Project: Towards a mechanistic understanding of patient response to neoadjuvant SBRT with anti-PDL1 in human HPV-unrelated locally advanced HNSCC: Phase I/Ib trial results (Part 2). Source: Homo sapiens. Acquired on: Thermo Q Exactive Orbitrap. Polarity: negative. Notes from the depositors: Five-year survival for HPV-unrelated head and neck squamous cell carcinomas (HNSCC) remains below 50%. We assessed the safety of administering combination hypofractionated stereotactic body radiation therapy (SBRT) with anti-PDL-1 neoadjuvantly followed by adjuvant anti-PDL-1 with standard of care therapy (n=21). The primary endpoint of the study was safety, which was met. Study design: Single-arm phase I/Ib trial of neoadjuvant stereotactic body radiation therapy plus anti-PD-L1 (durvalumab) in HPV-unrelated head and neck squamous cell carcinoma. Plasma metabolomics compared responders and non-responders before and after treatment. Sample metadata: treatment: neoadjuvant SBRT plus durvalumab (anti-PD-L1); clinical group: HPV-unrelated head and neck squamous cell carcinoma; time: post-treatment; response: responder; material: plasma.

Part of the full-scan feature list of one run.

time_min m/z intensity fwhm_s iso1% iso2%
0.06 93.019 6.6e3 2 - -
0.06 96.976 5.5e3 7 - -
0.06 177.859 4.1e3 4 - -
0.06 176.983 3.9e3 3 - -
0.07 131.035 1.6e4 4 - -
0.09 118.925 3.0e4 5 - -
0.11 162.838 8.2e3 22 - -
0.11 204.966 6.7e3 6 - -
0.11 130.965 5.5e3 3 - -
0.11 154.050 5.4e3 6 - -
0.11 130.058 5.1e3 9 - -
0.12 160.953 4.8e4 9 - -
0.12 218.959 3.5e4 9 - -
0.12 174.969 2.4e4 7 - -
0.12 232.975 2.3e4 7 - -
0.12 221.946 1.7e4 7 - -
0.12 145.941 1.5e4 3 - -
0.12 235.962 1.5e4 7 - -
0.12 179.935 1.2e4 3 - -
0.12 189.931 1.1e4 3 - -
0.12 272.899 9.4e3 7 - -
0.12 203.946 9.2e3 3 - -
0.12 294.940 5.3e3 12 - -
0.13 146.937 7.4e4 9 - -
0.13 190.928 6.9e4 9 - -
0.13 204.943 5.1e4 8 - -
0.13 102.947 1.6e4 5 - -
0.13 193.951 1.5e4 3 - -
0.13 207.931 1.3e4 7 - -
0.13 118.942 1.2e4 3 - -
0.13 103.919 1.1e4 6 - -
0.13 92.928 1.0e4 2 - -
0.13 116.963 8.7e3 8 - -
0.13 177.844 8.7e3 9 - -
0.14 197.807 1.0e5 7 - -
0.14 195.810 8.3e4 7 - -
0.14 199.804 4.6e4 9 - -
0.14 255.822 2.5e4 26 - -
0.14 240.910 2.2e4 16 - -
0.14 257.819 2.1e4 26 - -
